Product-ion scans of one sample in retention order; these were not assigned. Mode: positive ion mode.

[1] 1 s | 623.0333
540.007; 999 / 623.031; 905 / 477.989; 402
558.018; 270 / 475.993; 234 / 393.969; 222
455.986; 196 / 413.976; 153 / 541.008; 134
415.970; 113 / 331.955; 109 / 351.961; 85
289.942; 68 / 457.983; 63 / 353.958; 49
559.021; 49 / 476.999; 46 / 539.886; 46
478.984; 43 / 290.928; 41 / 287.944; 40
311.949; 39

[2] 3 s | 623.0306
540.005; 999 / 623.033; 889 / 477.989; 406
558.017; 315 / 393.968; 211 / 475.992; 209
455.986; 204 / 415.973; 153 / 413.975; 151
331.953; 123 / 541.005; 119 / 351.960; 90
457.987; 68 / 289.941; 68 / 478.986; 57
125.993; 55 / 559.024; 51 / 287.950; 51
291.939; 50 / 353.949; 48 / 373.965; 48
349.967; 42

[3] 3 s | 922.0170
922.018; 999 / 789.959; 39 / 301.153; 36

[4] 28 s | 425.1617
245.099; 999 / 203.052; 400 / 246.105; 142
203.021; 50 / 237.032; 43 / 287.075; 41
127.047; 36 / 170.050; 34 / 207.018; 33
204.077; 31 / 190.062; 29 / 167.022; 29
206.048; 29 / 111.982; 28 / 201.019; 28
189.036; 27 / 219.012; 27 / 146.023; 26
206.022; 26

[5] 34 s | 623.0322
540.005; 999 / 623.034; 857 / 477.985; 314
558.013; 307 / 393.971; 224 / 475.991; 219
455.985; 206 / 413.977; 146 / 415.973; 135
541.006; 112 / 331.955; 110 / 351.958; 92
353.952; 67 / 269.938; 64 / 289.939; 59
457.977; 59 / 291.940; 54 / 125.994; 54
478.970; 50 / 290.928; 49 / 559.022; 48
416.958; 38

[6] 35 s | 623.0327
623.031; 999 / 540.007; 888 / 477.989; 391
558.018; 374 / 393.970; 248 / 455.988; 211
475.989; 180 / 415.972; 165 / 413.974; 141
541.007; 135 / 351.959; 101 / 457.987; 81
331.957; 81 / 289.943; 73 / 478.972; 65
269.935; 50 / 291.941; 46 / 395.961; 46
373.965; 43 / 287.939; 40 / 353.952; 39
125.991; 39

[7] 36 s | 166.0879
103.057; 999 / 120.081; 983 / 138.053; 281
122.074; 79 / 141.040; 75 / 118.077; 64
121.094; 62 / 107.057; 61 / 104.062; 61
149.979; 50 / 120.029; 50 / 149.066; 50

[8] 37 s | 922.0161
922.008; 999 / 203.058; 114 / 245.105; 53
677.954; 48 / 603.856; 39 / 529.923; 35
382.980; 33 / 789.994; 33 / 590.978; 32
578.127; 31 / 364.034; 30

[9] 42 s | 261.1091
158.046; 999 / 97.034; 675 / 201.051; 411
114.061; 396 / 112.044; 369 / 113.035; 356
130.055; 302 / 139.056; 186 / 173.058; 172
155.044; 171 / 114.032; 164 / 140.031; 164
112.018; 154 / 137.035; 148 / 102.042; 147
130.027; 122 / 96.042; 120 / 232.071; 116
159.045; 106 / 173.025; 104 / 199.095; 97
219.170; 93

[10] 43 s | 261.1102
97.033; 999 / 158.045; 931 / 113.034; 663
201.050; 658 / 112.042; 645 / 96.048; 562
97.016; 515 / 155.046; 384 / 140.037; 382
114.054; 274 / 173.053; 196 / 158.075; 182
102.058; 180 / 202.053; 174 / 192.970; 169
166.013; 167 / 99.018; 157 / 141.018; 157
147.078; 157 / 157.997; 150 / 183.043; 150
130.049; 148

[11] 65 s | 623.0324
540.005; 999 / 623.033; 831 / 477.989; 409
558.017; 341 / 393.970; 261 / 455.989; 224
475.996; 214 / 413.976; 164 / 331.951; 144
415.972; 128 / 351.958; 118 / 541.007; 114
289.944; 79 / 457.978; 57 / 287.946; 57
478.985; 56 / 269.937; 55 / 353.950; 54
291.940; 50 / 373.963; 47 / 395.964; 44
333.944; 43

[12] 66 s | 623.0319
540.007; 999 / 623.033; 908 / 477.989; 405
558.017; 334 / 475.993; 248 / 393.972; 234
455.987; 204 / 413.972; 163 / 331.950; 134
415.972; 126 / 541.011; 116 / 289.944; 89
351.961; 88 / 457.983; 76 / 125.994; 54
291.938; 51 / 333.945; 50 / 395.965; 47
411.983; 45 / 290.924; 44 / 329.958; 43
287.949; 41

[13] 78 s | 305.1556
305.155; 999 / 258.034; 64 / 141.100; 55
123.067; 50 / 271.218; 50 / 153.031; 47

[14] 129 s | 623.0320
540.006; 999 / 623.032; 955 / 477.990; 385
558.018; 322 / 455.984; 223 / 475.991; 223
393.971; 197 / 413.976; 158 / 415.976; 151
541.003; 143 / 331.954; 103 / 351.958; 89
289.942; 83 / 311.951; 65 / 559.024; 52
333.949; 52 / 373.963; 45 / 494.004; 44
395.965; 44 / 457.986; 42 / 478.984; 40
329.954; 40

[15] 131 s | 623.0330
540.007; 999 / 623.033; 886 / 477.989; 360
558.018; 334 / 475.992; 214 / 393.970; 209
455.988; 201 / 415.974; 132 / 413.977; 131
541.013; 120 / 331.955; 101 / 351.957; 93
289.941; 77 / 457.988; 74 / 539.896; 60
329.963; 54 / 287.950; 52 / 373.960; 50
353.959; 44 / 333.951; 43 / 478.981; 41
559.017; 40

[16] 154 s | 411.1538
365.145; 999 / 251.082; 739 / 277.096; 452
321.123; 361 / 207.054; 360 / 233.070; 217
366.156; 179 / 181.044; 134 / 189.041; 120
225.064; 115 / 277.062; 115 / 163.032; 107
206.987; 94 / 321.089; 78 / 366.120; 77
251.030; 71 / 303.103; 68 / 137.014; 66
337.187; 60 / 322.126; 58 / 367.156; 55
357.226; 53

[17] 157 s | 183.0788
181.042; 999 / 163.030; 737 / 137.016; 413
119.006; 345 / 161.069; 338 / 145.016; 298
139.055; 196 / 126.048; 137 / 100.993; 128
163.001; 115 / 130.050; 106 / 100.077; 99
117.033; 95 / 179.024; 89 / 161.011; 87
139.014; 81 / 159.968; 77 / 113.039; 69
122.049; 66 / 155.027; 65 / 167.028; 65
164.035; 64

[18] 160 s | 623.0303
540.006; 999 / 623.030; 889 / 477.986; 384
558.017; 294 / 393.971; 186 / 475.994; 178
455.985; 171 / 415.970; 125 / 413.975; 116
331.953; 102 / 541.009; 95 / 289.941; 84
351.958; 79 / 457.983; 62 / 478.986; 56
287.945; 50 / 395.967; 50 / 353.957; 50
274.931; 48 / 333.952; 44 / 416.966; 44
125.993; 43

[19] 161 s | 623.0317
540.005; 999 / 623.030; 861 / 477.991; 462
558.017; 366 / 393.968; 246 / 475.993; 245
455.988; 228 / 413.976; 173 / 415.973; 147
331.954; 135 / 541.011; 126 / 351.962; 106
289.941; 91 / 457.984; 79 / 395.965; 63
478.988; 57 / 353.957; 56 / 329.961; 50
352.942; 50 / 291.942; 48 / 287.949; 46
559.021; 46

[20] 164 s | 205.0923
181.040; 999 / 163.027; 729 / 183.080; 707
161.062; 565 / 205.092; 480 / 145.020; 332
189.041; 317 / 119.002; 195 / 139.053; 179
137.017; 170 / 126.049; 83 / 163.062; 79
148.058; 78 / 183.030; 77 / 189.008; 69
162.083; 63 / 95.031; 62 / 180.063; 58
185.071; 56 / 100.994; 55 / 169.043; 53
135.052; 49

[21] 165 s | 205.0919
181.039; 999 / 163.030; 885 / 205.093; 538
183.077; 537 / 189.044; 488 / 161.064; 463
139.053; 424 / 137.015; 322 / 145.021; 198
119.004; 161 / 100.991; 120 / 152.060; 111
174.072; 111 / 148.059; 89 / 182.045; 60
117.048; 55 / 179.024; 54 / 151.027; 52
195.055; 52 / 190.044; 50 / 128.048; 48
187.020; 47

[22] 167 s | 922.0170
922.014; 999 / 301.073; 109 / 399.114; 55
400.142; 53 / 279.093; 50 / 656.755; 41
505.175; 36 / 565.944; 35 / 450.125; 34
636.114; 34 / 662.993; 33 / 243.102; 32
789.992; 32

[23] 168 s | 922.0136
922.013; 999 / 301.064; 55 / 399.097; 47
789.969; 43 / 518.206; 37 / 423.166; 33
593.496; 30

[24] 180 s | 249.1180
207.054; 999 / 249.117; 917 / 227.106; 577
233.070; 358 / 161.063; 332 / 183.080; 315
181.042; 313 / 205.090; 276 / 163.027; 233
193.064; 223 / 225.064; 220 / 189.036; 195
174.076; 189 / 196.088; 101 / 219.073; 97
123.025; 82 / 175.053; 79 / 240.117; 72
209.053; 68 / 137.011; 66 / 139.053; 65
145.015; 65

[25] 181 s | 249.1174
249.117; 999 / 207.055; 746 / 227.104; 660
181.039; 420 / 183.080; 292 / 233.070; 290
193.066; 275 / 163.031; 274 / 161.066; 274
205.090; 228 / 225.064; 177 / 189.045; 175
219.082; 138 / 149.043; 110 / 174.071; 103
139.052; 102 / 196.087; 81 / 147.028; 73
167.053; 52 / 137.046; 52 / 137.012; 42
119.001; 41

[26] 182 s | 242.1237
193.066; 999 / 219.087; 329 / 123.025; 248
219.063; 213 / 149.034; 173 / 131.025; 165
149.015; 131 / 193.028; 105 / 137.043; 100
167.054; 90 / 138.043; 84 / 141.022; 81
175.055; 77 / 95.086; 76 / 147.028; 76
191.080; 72 / 194.077; 71 / 105.019; 69
121.009; 65 / 214.090; 65 / 101.015; 63
156.043; 57

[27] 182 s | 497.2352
255.110; 999 / 256.098; 882 / 241.097; 742
284.089; 665 / 301.125; 529 / 258.107; 514
283.110; 514 / 226.002; 511 / 337.102; 485
495.222; 474 / 337.131; 437 / 110.070; 378
453.199; 364 / 123.080; 331 / 423.171; 309
206.093; 279 / 310.110; 276 / 365.090; 268
242.083; 265 / 257.089; 265 / 163.151; 257
303.124; 257

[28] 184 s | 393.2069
393.208; 999 / 254.091; 55 / 271.107; 55
259.099; 45 / 271.091; 44 / 257.100; 43
285.099; 42 / 162.054; 38 / 227.081; 38
185.101; 34 / 388.815; 33 / 209.000; 33
228.040; 32 / 248.094; 31 / 243.100; 31
287.110; 31 / 225.081; 30 / 273.123; 30
335.097; 29

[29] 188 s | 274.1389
251.078; 999 / 193.065; 845 / 181.031; 503
255.072; 475 / 221.077; 364 / 207.055; 335
163.032; 314 / 251.117; 302 / 252.056; 302
183.078; 213 / 225.069; 210 / 252.090; 205
183.063; 196 / 214.122; 194 / 195.039; 191
157.072; 184 / 223.088; 184 / 197.069; 182
251.052; 182 / 208.061; 177 / 272.049; 177
142.987; 172

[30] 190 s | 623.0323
540.005; 999 / 623.031; 850 / 477.988; 350
558.017; 339 / 393.972; 270 / 475.994; 223
455.988; 200 / 413.976; 152 / 331.953; 132
415.975; 131 / 541.006; 125 / 351.959; 90
457.983; 69 / 289.941; 64 / 291.933; 62
290.924; 60 / 352.945; 54 / 373.959; 54
329.957; 51 / 395.967; 48 / 353.953; 46
478.988; 44

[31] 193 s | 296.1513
251.081; 999 / 278.090; 742 / 294.155; 619
219.087; 491 / 225.070; 488 / 252.083; 485
193.067; 448 / 233.076; 420 / 277.072; 408
174.071; 377 / 293.114; 357 / 253.084; 351
119.002; 342 / 277.096; 337 / 259.095; 334
250.122; 322 / 237.066; 303 / 194.076; 300
281.092; 300 / 211.042; 260 / 207.052; 245
175.123; 231

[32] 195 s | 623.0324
540.006; 999 / 623.030; 940 / 477.989; 459
558.017; 354 / 475.995; 209 / 393.966; 200
455.989; 191 / 413.978; 145 / 415.973; 140
541.013; 129 / 331.956; 108 / 351.959; 62
329.958; 58 / 457.982; 58 / 289.946; 55
349.967; 53 / 395.968; 52 / 269.941; 52
291.938; 48 / 290.925; 47 / 559.018; 40
353.956; 39

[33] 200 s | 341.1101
327.082; 999 / 279.109; 905 / 279.083; 784
256.098; 767 / 307.109; 712 / 256.039; 662
323.110; 579 / 126.020; 568 / 229.097; 563
180.078; 497 / 169.063; 480 / 105.073; 453
272.059; 453 / 214.068; 441 / 255.074; 430
262.081; 420 / 284.076; 420 / 277.145; 414
251.032; 392 / 153.146; 386 / 122.097; 370
171.071; 370

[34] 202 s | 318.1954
241.097; 999 / 283.105; 694 / 256.097; 431
226.076; 301 / 133.089; 267 / 255.112; 244
242.104; 178 / 229.099; 170 / 240.089; 120
213.105; 115 / 284.104; 104 / 257.100; 97
227.114; 81 / 177.117; 79 / 301.104; 76
242.074; 68 / 228.087; 59 / 227.078; 58
302.094; 45 / 230.097; 45 / 268.082; 40
136.075; 39

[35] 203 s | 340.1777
133.088; 999 / 337.672; 552 / 177.113; 391
278.144; 386 / 251.086; 324 / 315.661; 272
194.014; 251 / 263.106; 225 / 217.089; 201
280.097; 201 / 162.051; 185 / 331.169; 178
308.090; 173 / 208.095; 163 / 185.150; 159
279.089; 156 / 307.025; 156

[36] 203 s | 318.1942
241.097; 999 / 256.093; 724 / 283.109; 678
226.072; 292 / 255.115; 290 / 284.105; 247
227.077; 213 / 227.121; 174 / 301.106; 163
242.095; 144 / 213.097; 130 / 285.121; 127
240.096; 114 / 229.100; 112 / 257.106; 106
273.131; 95 / 217.107; 87 / 243.111; 81
302.094; 79 / 183.078; 77 / 133.082; 75
258.121; 75

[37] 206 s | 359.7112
133.088; 999 / 177.114; 902 / 277.093; 515
251.084; 363 / 341.111; 334 / 221.140; 272
337.169; 249 / 218.099; 241 / 321.119; 209
240.105; 196 / 233.075; 183 / 313.119; 166
199.094; 161 / 134.094; 151 / 255.107; 147
278.102; 137 / 166.087; 130 / 217.110; 127
241.098; 123 / 207.040; 118 / 285.127; 109
183.091; 103

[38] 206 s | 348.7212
133.088; 999 / 177.114; 853 / 255.104; 409
267.112; 355 / 271.108; 213 / 313.118; 213
283.185; 197 / 241.096; 196 / 221.137; 181
255.061; 176 / 270.115; 174 / 303.106; 171
134.092; 158 / 287.145; 154 / 302.088; 153
221.058; 145 / 136.081; 132 / 347.171; 126
301.120; 124 / 256.102; 118 / 241.070; 112
268.055; 108

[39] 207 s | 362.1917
325.124; 999 / 256.100; 944 / 345.037; 937
212.082; 905 / 301.127; 905 / 255.115; 890
284.097; 859 / 283.107; 851 / 297.074; 851
221.143; 835 / 240.101; 835 / 345.075; 827
173.082; 780 / 307.104; 780 / 251.080; 773
140.072; 749 / 208.063; 726 / 344.113; 726
362.195; 726 / 326.171; 718 / 123.086; 695
201.107; 695

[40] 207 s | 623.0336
540.005; 999 / 623.030; 901 / 477.988; 354
558.017; 298 / 393.968; 233 / 455.988; 207
475.992; 201 / 415.974; 156 / 413.976; 136
541.007; 116 / 331.952; 107 / 351.961; 92
353.955; 63 / 290.927; 63 / 457.976; 59
311.946; 50 / 269.938; 49 / 289.943; 49
559.018; 49 / 478.998; 47 / 391.978; 46
395.968; 45

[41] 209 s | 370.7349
133.087; 999 / 177.114; 403 / 221.137; 150
133.049; 135 / 217.109; 94 / 179.117; 91
251.069; 78 / 252.110; 78 / 221.078; 76
283.169; 76 / 313.114; 73 / 305.160; 71
131.069; 68 / 250.982; 68 / 369.222; 68
267.108; 66 / 300.127; 66 / 327.157; 66
155.099; 64 / 219.099; 62 / 122.058; 61
352.133; 61

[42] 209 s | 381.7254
133.088; 999 / 177.113; 776 / 221.138; 440
321.119; 229 / 277.095; 214 / 251.073; 136
144.073; 129 / 283.172; 128 / 303.145; 117
196.090; 113 / 207.051; 108 / 131.072; 103
287.136; 102 / 320.104; 101 / 143.077; 99
365.152; 96 / 178.112; 92 / 218.095; 92
181.038; 90 / 359.193; 85 / 331.199; 82
227.086; 76

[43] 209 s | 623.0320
540.007; 999 / 623.031; 904 / 477.989; 352
558.020; 351 / 393.969; 207 / 455.987; 190
475.989; 172 / 415.971; 154 / 413.976; 140
541.010; 116 / 331.954; 99 / 351.961; 75
289.944; 63 / 559.024; 61 / 457.985; 57
353.953; 56 / 395.965; 55 / 290.926; 52
287.950; 50 / 456.994; 39 / 479.000; 35
311.947; 35

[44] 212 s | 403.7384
133.085; 999 / 177.114; 882 / 126.022; 687
209.085; 436 / 283.176; 420 / 221.135; 379
227.094; 257 / 239.148; 253 / 203.144; 227
151.105; 221 / 167.070; 216 / 250.077; 206
134.089; 204 / 199.154; 200 / 148.002; 193
185.105; 189 / 375.181; 187 / 177.062; 185
142.094; 183 / 251.073; 183 / 137.047; 182
321.110; 182

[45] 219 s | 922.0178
922.017; 999 / 576.231; 70 / 590.188; 49
593.269; 46 / 701.979; 44 / 164.074; 41
355.122; 39 / 97.072; 38 / 614.120; 37
236.145; 34 / 355.180; 34 / 764.422; 33
870.240; 33 / 342.100; 33 / 444.081; 33
460.891; 33 / 568.241; 33 / 805.178; 33

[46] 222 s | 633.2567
255.112; 999 / 301.117; 824 / 283.110; 292
256.118; 186 / 302.121; 142 / 257.129; 109
241.099; 93 / 227.117; 63 / 303.139; 56
283.048; 50 / 284.114; 41 / 301.035; 36
355.121; 35 / 281.223; 33 / 401.305; 33
492.185; 33 / 242.105; 33 / 383.283; 32
184.073; 32 / 240.085; 31 / 255.036; 31
296.096; 30

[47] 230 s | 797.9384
478.261; 999 / 496.271; 307 / 479.264; 291
514.283; 210 / 532.293; 138 / 480.261; 87
497.274; 83 / 515.285; 69 / 460.250; 54
533.296; 39 / 307.240; 34 / 498.272; 26
335.237; 21 / 516.285; 20

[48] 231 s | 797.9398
478.261; 999 / 496.272; 304 / 479.265; 286
514.283; 226 / 532.295; 132 / 497.277; 93
480.263; 91 / 515.284; 65 / 460.249; 52
533.296; 40 / 307.243; 35 / 498.272; 30
335.236; 23 / 516.284; 21 / 126.024; 20
481.266; 20

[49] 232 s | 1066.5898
478.261; 999 / 496.272; 365 / 479.264; 318
514.282; 302 / 532.292; 180 / 497.275; 114
515.285; 97 / 480.263; 95 / 533.296; 57
1063.587; 44 / 460.251; 44 / 498.273; 35
516.284; 32 / 1064.588; 28 / 307.241; 21
534.295; 20

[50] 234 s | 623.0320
540.005; 999 / 623.032; 878 / 477.988; 368
558.016; 331 / 393.970; 266 / 475.995; 245
455.985; 216 / 415.973; 151 / 413.976; 149
541.008; 131 / 331.953; 124 / 351.959; 100
457.984; 69 / 289.944; 64 / 287.949; 53
291.938; 49 / 353.957; 48 / 478.990; 48
269.937; 45 / 395.967; 45 / 373.960; 44
125.993; 44

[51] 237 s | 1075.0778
478.260; 999 / 514.282; 945 / 532.294; 793
554.275; 785 / 496.272; 570 / 1063.586; 370
479.265; 276 / 1064.592; 273 / 533.295; 249
515.282; 241 / 555.278; 235 / 497.276; 185
1065.591; 135 / 516.288; 104 / 556.282; 95
480.262; 94 / 498.271; 81 / 549.316; 78
534.294; 70 / 1045.572; 57 / 536.248; 47
1066.593; 44

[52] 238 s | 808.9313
478.261; 999 / 554.277; 809 / 496.273; 300
479.266; 292 / 555.276; 250 / 536.265; 217
514.277; 167 / 532.294; 141 / 184.076; 139
497.272; 89 / 480.265; 88 / 556.287; 66
460.250; 61 / 556.264; 59 / 515.286; 53
537.269; 53 / 518.256; 52 / 307.234; 36
533.283; 30 / 500.237; 27 / 498.275; 26
481.259; 26

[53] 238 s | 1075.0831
478.259; 999 / 532.293; 983 / 514.282; 972
554.277; 827 / 496.273; 613 / 1063.580; 345
479.262; 316 / 533.297; 290 / 515.287; 288
555.277; 248 / 497.275; 216 / 1064.595; 194
480.265; 120 / 534.295; 115 / 549.308; 107
1065.576; 102 / 556.281; 83 / 516.279; 76
478.170; 75 / 1066.597; 67 / 536.273; 55
498.275; 54

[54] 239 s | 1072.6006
478.262; 999 / 532.291; 895 / 514.281; 840
554.277; 745 / 496.272; 595 / 1063.590; 297
479.268; 271 / 515.289; 262 / 533.298; 253
497.272; 211 / 555.282; 206 / 1064.577; 153
1065.587; 117 / 516.281; 104 / 549.318; 96
556.276; 88 / 498.277; 86 / 480.262; 86
534.297; 67 / 536.276; 65 / 481.267; 55
1045.564; 45

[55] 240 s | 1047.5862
478.260; 999 / 462.265; 376 / 496.273; 316
479.263; 307 / 480.273; 277 / 514.281; 245
532.295; 125 / 463.268; 109 / 497.276; 90
481.276; 66 / 498.280; 65 / 515.285; 59
460.250; 43 / 516.293; 38 / 464.264; 38
533.303; 31 / 307.244; 27 / 337.248; 27
482.275; 24 / 335.234; 23

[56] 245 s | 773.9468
480.276; 999 / 462.266; 311 / 481.280; 294
498.287; 172 / 463.269; 97 / 482.278; 89
516.297; 81 / 337.253; 56 / 499.290; 54
464.267; 29 / 517.303; 25

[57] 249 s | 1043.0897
480.277; 999 / 538.281; 699 / 498.289; 553
516.298; 457 / 481.280; 292 / 462.268; 246
539.285; 207 / 499.291; 151 / 517.303; 139
1031.596; 113 / 482.280; 82 / 478.261; 80
540.283; 73 / 463.270; 67 / 1032.598; 61
518.303; 57 / 514.282; 56 / 532.292; 55
500.285; 52 / 496.263; 52 / 520.267; 46
533.316; 38

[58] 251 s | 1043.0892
480.277; 999 / 538.281; 767 / 498.288; 566
516.301; 470 / 481.279; 275 / 462.265; 256
539.283; 246 / 499.287; 177 / 517.302; 153
1031.594; 105 / 540.278; 91 / 482.280; 86
478.257; 78 / 463.271; 68 / 520.273; 58
1032.595; 56 / 500.286; 54 / 532.295; 50
496.272; 47 / 518.304; 43 / 514.286; 43
533.322; 38

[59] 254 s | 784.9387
480.277; 999 / 538.280; 735 / 184.075; 467
462.267; 291 / 481.281; 291 / 520.267; 223
539.283; 213 / 502.260; 114 / 498.285; 101
521.269; 88 / 463.267; 87 / 482.277; 71
540.281; 66 / 516.300; 59 / 478.257; 56
337.255; 46 / 503.268; 38 / 462.199; 35
499.283; 30 / 464.259; 28 / 522.272; 25
479.275; 22

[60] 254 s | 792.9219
480.277; 999 / 481.279; 350 / 538.283; 213
462.266; 207 / 482.278; 101 / 463.267; 93
498.287; 91 / 518.222; 73 / 500.208; 67
275.095; 61 / 554.245; 48 / 337.252; 47
520.254; 45 / 539.293; 42 / 338.248; 35
502.258; 33 / 536.236; 31 / 201.165; 28
516.291; 28 / 189.170; 27 / 464.260; 25
149.131; 25

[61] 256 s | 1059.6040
480.276; 999 / 498.288; 519 / 516.297; 436
481.281; 346 / 359.257; 251 / 499.291; 179
377.270; 176 / 517.304; 163 / 341.247; 142
482.280; 122 / 538.283; 113 / 462.267; 111
1031.617; 68 / 360.261; 65 / 518.300; 64
539.284; 53 / 500.290; 52 / 553.298; 49
395.279; 48 / 378.275; 47 / 540.289; 44
571.303; 39

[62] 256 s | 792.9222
480.278; 999 / 481.279; 300 / 538.283; 234
462.266; 120 / 482.278; 100 / 498.293; 88
498.268; 74 / 518.222; 63 / 520.263; 63
539.281; 61 / 516.298; 55 / 337.249; 47
463.267; 42 / 255.206; 42 / 554.257; 36
464.262; 35 / 502.260; 32 / 503.251; 32
521.279; 32 / 480.148; 31 / 175.151; 29
483.272; 29

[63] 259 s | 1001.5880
450.266; 999 / 480.276; 579 / 468.278; 388
486.287; 287 / 451.271; 260 / 481.281; 193
487.296; 122 / 469.279; 89 / 452.266; 83
498.290; 70 / 462.265; 67 / 325.250; 66
482.276; 57 / 516.308; 43 / 488.282; 42
499.296; 34 / 470.280; 32 / 453.271; 31
126.023; 31 / 326.248; 30 / 283.239; 29
463.275; 25

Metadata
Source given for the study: animalia
MS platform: maXis
Preparation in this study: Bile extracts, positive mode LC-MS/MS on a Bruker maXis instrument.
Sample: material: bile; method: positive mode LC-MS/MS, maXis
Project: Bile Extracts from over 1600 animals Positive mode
